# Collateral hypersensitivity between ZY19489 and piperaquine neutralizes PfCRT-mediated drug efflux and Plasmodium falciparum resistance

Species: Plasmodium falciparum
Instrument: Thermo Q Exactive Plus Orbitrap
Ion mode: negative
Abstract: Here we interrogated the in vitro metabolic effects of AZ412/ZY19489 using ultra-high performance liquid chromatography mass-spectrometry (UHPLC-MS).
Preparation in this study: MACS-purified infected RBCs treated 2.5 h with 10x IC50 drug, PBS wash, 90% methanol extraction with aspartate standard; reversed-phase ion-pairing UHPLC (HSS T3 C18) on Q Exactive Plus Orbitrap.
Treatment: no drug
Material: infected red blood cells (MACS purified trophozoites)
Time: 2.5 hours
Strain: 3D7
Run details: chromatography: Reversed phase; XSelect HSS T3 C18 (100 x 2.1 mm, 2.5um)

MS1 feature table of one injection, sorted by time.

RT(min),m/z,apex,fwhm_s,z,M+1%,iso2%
17.88,484.341,6.3e4,6,1,32,-
17.88,483.309,6.1e4,7,1,26,-
17.88,510.393,6.1e4,5,-,-,-
17.88,495.309,6.1e4,6,-,-,-
17.88,257.151,5.7e4,7,-,-,-
17.88,276.055,5.4e4,109,-,-,-
17.88,446.075,5.4e4,7,-,-,-
17.89,527.408,2.1e5,5,1,32,-
17.89,366.141,1.3e5,8,-,-,-
17.89,453.316,1.1e5,3,1,28,-
17.89,416.190,7.5e4,9,1,27,-
17.89,441.299,6.0e4,15,1,29,-
17.90,471.309,2.8e5,6,1,27,-
17.90,457.330,1.3e5,8,1,26,-
17.90,334.175,1.1e5,9,-,-,-
17.90,471.345,1.1e5,7,1,28,-
17.90,401.178,8.8e4,10,-,-,-
17.90,445.185,5.6e4,9,-,-,-
17.91,437.304,1.1e5,6,1,22,-
17.91,294.133,1.1e5,11,1,15,-
17.91,309.152,1.1e5,10,-,-,-
17.92,405.284,1.4e5,7,1,15,34
17.93,406.281,2.9e5,8,1,17,-
17.93,469.366,5.7e4,11,-,-,-
17.94,253.157,5.1e5,13,1,14,-
17.94,296.261,1.1e5,6,1,20,-
17.95,507.346,2.7e5,7,1,27,-
17.95,423.288,1.3e5,9,1,25,-
17.95,275.076,7.1e4,6,-,-,-
17.95,334.186,5.6e4,6,-,-,-
17.96,326.216,1.1e5,6,1,17,-
17.97,370.223,1.9e5,7,1,17,-
17.97,369.227,8.4e4,6,-,-,-
17.99,272.188,5.1e5,11,1,16,-
17.99,263.035,3.2e5,65,-,-,-
17.99,321.155,1.7e5,6,1,12,-
17.99,306.193,1.6e5,16,1,16,-
17.99,316.170,1.2e5,8,1,20,31
17.99,398.033,1.2e5,5,-,-,-
17.99,335.218,9.0e4,8,-,-,-
17.99,465.299,5.6e4,9,1,26,-
18.00,298.167,1.9e5,16,1,15,-
18.00,335.147,7.7e4,6,-,-,-
18.00,488.289,7.1e4,5,1,22,-
18.00,356.282,5.8e4,9,-,-,-
18.00,327.202,5.3e4,9,-,-,-
18.01,318.157,1.1e5,6,1,13,71
18.01,284.152,8.7e4,14,1,15,-
18.01,432.262,5.3e4,6,-,-,-
18.01,361.264,5.3e4,9,-,-,-
18.02,385.309,4.7e5,9,1,24,-
18.02,264.162,2.4e5,6,1,16,-
18.02,324.183,1.9e5,6,1,20,-
18.02,264.035,5.5e4,25,-,-,-
18.03,262.039,4.9e5,21,-,-,-
18.03,261.043,3.0e5,109,-,-,-
18.03,301.215,2.2e5,8,1,18,-
18.03,306.046,1.6e5,26,-,-,-
18.03,252.089,6.2e4,5,-,-,-
18.04,260.046,9.9e4,108,-,-,-
18.05,282.173,3.5e5,21,1,16,-
18.06,293.141,1.1e5,6,1,18,-
18.06,509.362,7.1e4,6,1,28,-
18.07,318.185,1.0e5,7,1,21,31
18.08,342.230,4.2e5,9,1,18,-
18.09,293.181,1.2e5,8,-,-,-
18.09,310.240,6.7e4,6,1,20,-
18.09,278.162,6.1e4,8,-,-,-
18.10,340.251,6.0e4,6,-,-,-
18.12,282.245,1.2e5,6,1,19,-
18.13,345.277,1.2e5,6,-,-,-
18.13,319.217,7.6e4,10,1,19,36
18.14,299.272,2.7e5,9,-,-,-
18.14,329.246,1.2e5,12,1,19,-
18.14,328.287,7.5e4,7,1,22,-
18.14,291.172,6.3e4,6,-,-,-
18.15,405.284,5.5e5,5,-,-,-
18.15,260.151,1.2e5,10,-,-,-
18.15,382.259,7.0e4,5,1,24,-
18.15,404.288,6.6e4,5,-,-,-
18.15,362.273,6.0e4,7,-,-,-
18.15,257.140,5.6e4,6,-,-,-
18.15,287.179,5.4e4,5,-,-,-
18.18,351.266,4.5e5,6,1,24,-
18.18,316.178,3.5e5,6,1,16,-
18.19,517.424,1.0e5,5,1,29,-
18.19,584.539,8.0e4,5,1,39,-
18.19,460.289,7.8e4,6,-,-,-
18.19,319.139,1.6e5,5,-,-,-
18.19,254.177,1.3e5,11,1,15,-
18.19,568.508,9.5e4,5,1,33,-
18.19,459.293,9.3e4,5,-,-,-
18.19,352.248,8.6e4,9,-,-,-
18.19,541.424,8.2e4,5,1,33,-
18.19,527.408,7.3e4,7,-,-,-
18.19,252.198,6.6e4,6,-,-,-
18.19,360.241,6.6e4,16,-,-,-
18.19,304.177,6.5e4,10,-,-,-
18.19,320.237,6.4e4,6,-,-,-
18.19,318.142,5.8e4,5,-,-,-
18.19,418.277,5.5e4,6,-,-,-
18.20,366.264,4.7e5,8,1,19,-
18.20,317.209,2.9e5,6,1,17,-
18.20,443.387,2.2e5,6,1,26,-
18.20,404.228,2.2e5,6,1,18,-
18.20,339.183,1.7e5,5,1,20,-
18.20,321.154,1.5e5,4,-,-,-
18.20,388.293,1.5e5,6,-,-,-
18.20,511.413,1.4e5,6,1,39,-
18.20,404.301,1.4e5,6,1,18,-
18.20,403.232,1.3e5,5,-,-,-
18.20,353.050,1.3e5,5,1,22,-
18.20,542.455,1.0e5,5,1,28,-
18.20,543.440,9.4e4,5,1,33,-
18.20,403.305,8.7e4,5,-,-,-
18.20,482.207,8.7e4,6,-,-,-
18.20,330.266,8.0e4,7,-,-,-
18.20,399.204,7.6e4,6,-,-,-
18.20,320.158,6.7e4,5,-,-,-
18.20,285.254,6.5e4,5,-,-,-
18.20,529.424,6.5e4,8,1,36,-
18.20,432.220,5.6e4,6,-,-,-
18.20,431.224,5.6e4,4,-,-,-
18.21,289.214,3.1e5,8,1,16,-
18.21,527.444,2.4e5,5,1,36,-
18.21,285.259,1.5e5,5,-,-,-
18.21,591.510,1.4e5,5,1,34,-
18.21,257.188,1.3e5,10,1,18,-
18.21,318.193,1.0e5,8,-,-,-
18.21,514.460,1.0e5,5,1,39,-
18.21,344.282,9.8e4,7,-,-,-
18.21,653.561,8.2e4,5,1,44,-
18.21,541.387,8.2e4,5,-,-,-
18.21,255.125,5.8e4,6,-,-,-
18.21,399.288,5.3e4,6,-,-,-
18.22,348.202,5.4e5,6,1,14,-
18.22,347.169,2.8e5,8,1,13,28
18.22,347.205,2.6e5,6,1,14,29
18.22,485.325,1.7e5,5,1,32,-
18.22,485.361,1.1e5,5,1,34,-
18.22,541.351,8.3e4,5,1,30,-
18.23,497.434,1.3e5,9,-,-,-
18.23,278.154,1.3e5,6,-,-,-
18.24,466.330,1.4e5,5,1,31,-
18.25,466.294,2.6e5,5,1,23,-
18.25,268.193,1.8e5,7,1,19,-
18.25,471.346,1.8e5,5,1,27,-
18.25,508.414,9.5e4,6,1,35,-
18.25,338.272,8.2e4,10,-,-,-
18.26,274.167,5.2e5,7,1,15,-
18.26,264.138,1.7e5,6,1,14,33
18.26,270.209,1.3e5,8,-,-,-
18.26,447.299,1.3e5,5,1,25,-
18.26,259.123,1.2e5,4,-,-,-
18.26,399.174,9.0e4,7,-,-,-
18.26,342.172,5.8e4,8,-,-,-
18.27,565.461,1.6e5,6,1,34,-
18.27,355.262,1.1e5,14,-,-,-
18.27,453.372,6.7e4,6,1,33,-
18.28,312.183,5.0e5,6,1,16,-
18.28,398.178,9.0e4,6,-,-,-
18.28,314.271,6.8e4,10,-,-,-
18.28,329.171,6.2e4,4,-,-,-
18.29,326.199,3.2e5,6,-,-,-
18.29,316.170,1.5e5,4,1,21,34
18.29,297.183,9.7e4,11,-,-,-
18.29,383.257,8.5e4,6,-,-,-
18.29,347.181,5.2e4,4,-,-,-
18.31,316.214,2.6e5,9,1,16,-
18.31,453.444,1.1e5,5,1,31,-
18.31,367.298,7.6e4,7,-,-,-
18.32,533.395,6.2e4,10,-,-,-
18.32,279.144,5.5e4,4,-,-,-
18.33,301.186,5.3e4,6,-,-,-
18.34,468.309,2.7e5,4,1,23,-
18.34,322.134,2.3e5,9,1,12,-
18.34,439.320,2.2e5,7,1,25,-
18.34,403.174,2.2e5,8,-,-,-
18.34,404.170,2.1e5,8,-,-,-
18.34,298.944,1.9e5,5,-,-,-
18.34,400.272,1.3e5,5,1,26,-
18.34,497.361,9.2e4,23,-,-,-
18.34,452.315,6.2e4,9,-,-,-
18.34,402.177,6.0e4,9,-,-,-
18.35,480.346,4.9e5,5,1,27,-
18.35,525.356,4.1e5,8,-,-,-
18.35,332.176,2.3e5,4,-,-,-
18.35,457.330,1.8e5,6,1,28,-
18.35,539.335,1.1e5,7,1,30,-
18.35,324.123,9.7e4,7,-,-,-
18.35,454.329,8.3e4,6,-,-,-
18.35,483.309,7.9e4,8,-,-,-
18.35,566.456,7.6e4,11,1,37,-
18.35,256.229,7.5e4,9,-,-,-
18.35,459.309,7.0e4,8,-,-,-
18.35,481.293,6.0e4,7,-,-,-
18.35,527.408,5.7e4,8,-,-,-
18.36,359.166,3.5e5,8,-,-,-
18.36,284.152,2.2e5,7,1,16,-
18.36,469.293,1.8e5,8,-,-,-
